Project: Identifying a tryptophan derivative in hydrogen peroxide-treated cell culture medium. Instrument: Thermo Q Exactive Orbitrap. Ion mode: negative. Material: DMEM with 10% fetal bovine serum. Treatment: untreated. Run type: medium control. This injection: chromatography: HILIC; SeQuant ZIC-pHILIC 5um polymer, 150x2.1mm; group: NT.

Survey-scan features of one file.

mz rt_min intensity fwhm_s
130.0863 0.13 3.4e6 6
73.0284 0.13 2.0e6 14
91.0389 0.13 1.9e6 4
116.0706 0.13 1.5e6 6
87.0441 0.13 1.2e6 12
255.2329 0.13 9.6e5 8
88.0393 0.13 9.3e5 8
331.0001 0.13 9.1e5 6
134.0462 0.13 8.5e5 6
80.9641 0.13 8.4e5 8
161.0446 0.13 8.0e5 6
231.0058 0.13 7.2e5 6
137.1035 0.13 6.7e5 6
102.0550 0.13 6.7e5 6
179.0553 0.13 6.6e5 8
283.2644 0.13 4.0e5 8
112.0506 0.13 3.9e5 6
122.0844 0.13 3.0e5 6
180.9886 0.13 3.0e5 6
96.9687 0.13 3.0e5 8
164.0708 0.13 2.5e5 6
72.0080 0.13 2.5e5 11
215.0094 0.16 8.7e5 8
219.1750 0.16 4.9e5 22
93.0002 0.18 4.3e5 16
121.0284 0.38 2.6e5 14
106.0204 0.45 3.0e5 22
68.0130 0.52 6.0e5 36
82.0287 0.52 4.9e5 19
106.0592 0.52 2.7e5 27
136.0506 0.55 1.5e6 144
134.0713 0.55 4.9e5 144
121.0397 0.55 4.3e5 81
161.0823 0.55 4.3e5 144
97.0397 0.55 4.1e5 148
106.0200 0.55 3.6e5 18
109.0395 0.57 4.1e6 145
132.0556 0.57 3.9e6 145
145.0510 0.57 3.3e6 166
92.0243 0.57 1.7e6 42
121.0509 0.57 1.6e6 144
120.0556 0.57 1.6e6 144
171.0668 0.57 1.4e6 144
159.0667 0.57 1.3e6 144
150.0663 0.57 1.2e6 144
105.0448 0.57 1.2e6 145
147.0666 0.57 1.1e6 86
118.0400 0.57 1.1e6 86
123.0553 0.57 1.0e6 145
149.0459 0.57 7.5e5 144
198.0779 0.57 6.5e5 143
108.0192 0.57 6.5e5 144
146.0714 0.57 6.2e5 145
107.0241 0.57 5.0e5 57
96.0556 0.57 4.2e5 45
162.0776 0.57 3.9e5 110
116.0243 0.57 3.7e5 85
108.0556 0.57 3.4e5 144
185.0826 0.57 3.1e5 80
119.0604 0.57 2.9e5 144
191.0931 0.57 2.8e5 170
135.0666 0.60 3.5e5 80
106.0399 0.86 3.7e7 41
210.0780 0.86 3.6e5 165
214.0729 0.86 2.8e5 77
82.0287 1.04 4.1e5 8
106.0598 1.04 3.7e5 35
107.0352 1.17 1.4e7 191
131.0352 1.17 2.3e6 184
82.0287 1.17 4.3e5 17
96.0556 1.17 4.0e5 99
106.0399 1.19 3.9e7 143
163.0616 1.19 2.1e6 184
133.0509 1.19 2.0e6 143
148.0506 1.19 1.5e6 144
157.0510 1.19 1.4e6 143
130.0400 1.19 1.4e6 79
186.0778 1.19 1.4e6 184
110.0348 1.19 1.3e6 141
122.0349 1.19 1.1e6 144
134.0349 1.19 1.0e6 150
175.0617 1.19 9.1e5 79
162.0664 1.19 8.6e5 79
177.0774 1.19 7.9e5 167
172.0620 1.19 7.6e5 79
189.0775 1.19 7.6e5 79
173.0824 1.19 6.7e5 86
144.0557 1.19 5.8e5 80
202.0728 1.19 5.0e5 85
165.0773 1.19 4.5e5 144
216.0886 1.19 4.4e5 143
187.0618 1.19 4.0e5 79
184.0621 1.19 4.0e5 79
161.0460 1.19 4.0e5 108
200.0935 1.19 3.9e5 77
160.0507 1.19 3.7e5 79
174.0777 1.19 3.7e5 79
160.0619 1.19 3.4e5 144
201.0776 1.19 3.3e5 76
164.0820 1.19 3.2e5 93
212.0937 1.19 3.2e5 108
228.0887 1.19 2.9e5 47
174.0665 1.19 2.8e5 24
183.0669 1.19 2.8e5 146
117.0196 1.19 2.8e5 79
148.0619 1.19 2.7e5 110
188.0571 1.19 2.7e5 143
156.0558 1.19 2.6e5 76
196.0622 1.19 2.6e5 75
106.0203 1.26 3.6e5 15
91.0290 1.28 2.4e6 144
92.0243 1.28 1.9e6 102
124.0505 1.28 9.3e5 147
138.0662 1.28 7.3e5 145
90.0087 1.28 5.9e5 77
95.0240 1.28 5.8e5 144
107.0241 1.28 4.9e5 18
158.0463 1.28 3.9e5 76
106.0597 1.28 3.7e5 11
106.0594 1.43 3.4e5 15
82.0399 1.55 1.9e6 183
81.0447 1.55 8.4e5 184
111.0552 1.55 7.2e5 144
106.0203 1.55 3.5e5 11
84.0192 1.55 3.1e5 126
106.0600 1.55 2.9e5 21
106.0199 1.86 3.3e5 8
106.0595 1.94 3.0e5 9
106.0203 2.25 3.3e5 21
885.5538 2.45 3.4e5 17
788.5483 2.47 2.6e5 13
106.0599 2.51 3.6e5 6
83.0240 2.60 3.4e6 62
106.0594 2.60 3.4e5 26
165.0400 2.63 7.2e5 17
239.0594 2.63 5.4e5 19
485.2834 2.63 5.0e5 13
339.1999 2.66 1.1e7 15
190.0727 2.66 7.6e5 38
697.2935 2.66 5.4e5 14
213.0889 2.66 5.0e5 166
273.1273 2.66 4.8e5 15
106.0199 2.66 4.6e5 25
225.0890 2.66 4.0e5 145
204.0885 2.66 3.4e5 159
820.5745 2.66 2.9e5 26
313.0787 2.66 2.8e5 14
325.1843 2.70 2.0e7 15
311.1688 2.70 2.0e7 15
283.2641 2.70 1.9e7 19
297.1529 2.70 6.9e6 15
327.2330 2.70 8.4e5 15
269.2487 2.70 6.9e5 17
265.1479 2.70 6.7e5 13
339.2328 2.70 6.2e5 15
329.2487 2.70 5.8e5 15
309.2800 2.70 4.6e5 15
305.2487 2.70 3.8e5 17
336.3274 2.70 3.5e5 19
255.1583 2.70 3.0e5 19
331.2644 2.70 2.6e5 13
255.2328 2.77 4.2e7 15
281.2485 2.77 1.1e7 17
279.2329 2.77 3.3e6 15
253.2172 2.79 2.8e6 15
303.2330 2.79 1.6e6 19
326.3065 2.79 1.0e6 15
305.1759 2.79 7.5e5 13
241.2171 2.79 5.8e5 15
267.2330 2.79 3.8e5 15
374.2452 2.79 3.5e5 15
277.2173 2.79 3.5e5 15
447.1349 2.79 3.4e5 13
297.2436 2.79 2.7e5 17
277.1446 2.79 2.7e5 15
227.2013 2.82 6.6e6 13
298.2751 2.82 1.7e6 17
257.1757 2.82 1.1e6 13
248.0799 2.82 8.8e5 15
221.1543 2.82 3.5e5 13
295.2279 2.82 3.4e5 13
293.1759 2.86 7.1e6 13
199.1698 2.86 1.2e6 13
299.2017 2.86 1.2e6 14
219.1751 2.86 6.4e5 22
236.1052 2.86 4.2e5 13
309.1707 2.86 3.2e5 13
171.1383 2.98 7.3e5 12
157.1225 3.00 2.0e6 12
329.1907 3.00 3.1e5 12
165.0401 3.08 4.9e5 11
106.0205 3.08 2.5e5 8
143.1068 3.12 8.2e5 15
182.0088 3.17 4.3e5 12
305.1186 3.17 4.2e5 15
242.1760 3.21 8.9e5 8
187.0064 3.27 8.0e5 11
129.0911 3.27 5.5e5 9
199.0758 3.35 6.2e6 13
164.9773 3.35 1.0e6 9
